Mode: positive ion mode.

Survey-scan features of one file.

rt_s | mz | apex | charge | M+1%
978 | 645.604 | 3.0e1 | - | -
978 | 484.391 | 1.9e1 | - | -
978 | 394.337 | 1.4e1 | - | -
978 | 633.603 | 4.4e1 | - | -
978 | 406.335 | 4.2e1 | - | -
978 | 141.987 | 2.4e1 | - | -
978 | 693.681 | 2.4e1 | - | -
978 | 726.703 | 1.5e1 | - | -
978 | 112.087 | 1.2e1 | - | -
979 | 674.647 | 5.1e1 | - | -
979 | 526.542 | 3.6e1 | - | -
979 | 575.533 | 3.3e1 | - | -
979 | 611.647 | 2.9e1 | - | -
979 | 570.595 | 2.6e1 | - | -
979 | 716.706 | 2.3e1 | - | -
979 | 712.664 | 1.8e1 | - | -
979 | 355.290 | 1.6e1 | - | -
979 | 505.453 | 1.2e1 | - | -
979 | 630.588 | 5.7e1 | - | -
979 | 605.575 | 5.0e1 | - | -
979 | 520.497 | 2.3e1 | - | -
979 | 705.704 | 1.7e1 | - | -
979 | 674.500 | 1.2e1 | - | -
980 | 574.526 | 4.6e1 | - | -
980 | 243.888 | 3.0e1 | - | -
980 | 407.341 | 1.9e1 | - | -
980 | 707.704 | 1.5e1 | - | -
980 | 540.547 | 5.3e1 | - | -
980 | 581.588 | 4.8e1 | - | -
980 | 621.427 | 1.4e1 | - | -
980 | 475.391 | 8.3e0 | - | -
981 | 621.616 | 4.6e1 | - | -
981 | 676.668 | 4.3e1 | - | -
981 | 510.509 | 3.8e1 | - | -
981 | 217.108 | 2.6e1 | - | -
981 | 630.603 | 5.2e1 | - | -
981 | 660.639 | 5.2e1 | - | -
981 | 522.501 | 4.7e1 | - | -
981 | 485.372 | 2.7e1 | - | -
981 | 523.493 | 2.4e1 | - | -
981 | 612.536 | 2.0e1 | - | -
981 | 105.955 | 1.8e1 | - | -
981 | 528.446 | 1.7e1 | - | -
981 | 453.786 | 1.3e1 | - | -
981 | 495.329 | 1.3e1 | - | -
982 | 524.509 | 4.8e1 | - | -
982 | 182.192 | 4.1e1 | - | -
982 | 557.476 | 2.7e1 | - | -
982 | 674.665 | 4.3e1 | - | -
982 | 704.697 | 3.2e1 | - | -
982 | 555.561 | 2.6e1 | - | -
982 | 223.992 | 2.1e1 | - | -
982 | 663.463 | 2.0e1 | - | -
982 | 507.469 | 1.9e1 | - | -
983 | 567.569 | 4.9e1 | - | -
983 | 615.562 | 2.6e1 | - | -
983 | 700.675 | 2.5e1 | - | -
983 | 597.503 | 2.3e1 | - | -
983 | 928.255 | 1.4e1 | - | -
983 | 513.530 | 1.4e1 | - | -
983 | 746.582 | 9.6e0 | - | -
983 | 609.616 | 3.9e1 | - | -
983 | 537.521 | 3.5e1 | - | -
983 | 512.540 | 2.7e1 | - | -
983 | 103.960 | 2.3e1 | - | -
983 | 217.111 | 2.3e1 | - | -
983 | 186.983 | 1.9e1 | - | -
984 | 596.607 | 5.7e1 | - | -
984 | 619.600 | 4.6e1 | - | -
984 | 313.245 | 2.9e1 | - | -
984 | 494.459 | 2.3e1 | - | -
984 | 482.475 | 2.0e1 | - | -
984 | 456.449 | 1.1e1 | - | -
984 | 146.982 | 5.2e1 | - | -
984 | 605.582 | 4.7e1 | - | -
984 | 508.489 | 4.3e1 | - | -
984 | 563.530 | 3.9e1 | - | -
984 | 643.594 | 3.3e1 | - | -
984 | 649.626 | 3.1e1 | - | -
984 | 561.516 | 3.0e1 | - | -
985 | 538.533 | 5.8e1 | - | -
985 | 554.559 | 4.6e1 | - | -
985 | 406.328 | 3.7e1 | - | -
985 | 656.617 | 3.6e1 | - | -
985 | 706.716 | 3.5e1 | - | -
985 | 521.485 | 2.7e1 | - | -
985 | 500.515 | 2.0e1 | - | -
985 | 664.664 | 5.3e1 | - | -
985 | 553.558 | 4.3e1 | - | -
985 | 581.591 | 3.9e1 | - | -
985 | 641.586 | 2.0e1 | - | -
985 | 182.961 | 1.8e1 | - | -
985 | 529.437 | 1.5e1 | - | -
985 | 740.704 | 1.3e1 | - | -
985 | 727.675 | 1.1e1 | - | -
985 | 472.473 | 1.1e1 | - | -
986 | 579.563 | 5.8e1 | - | -
986 | 565.553 | 4.2e1 | - | -
986 | 401.287 | 3.8e1 | - | -
986 | 649.647 | 3.1e1 | - | -
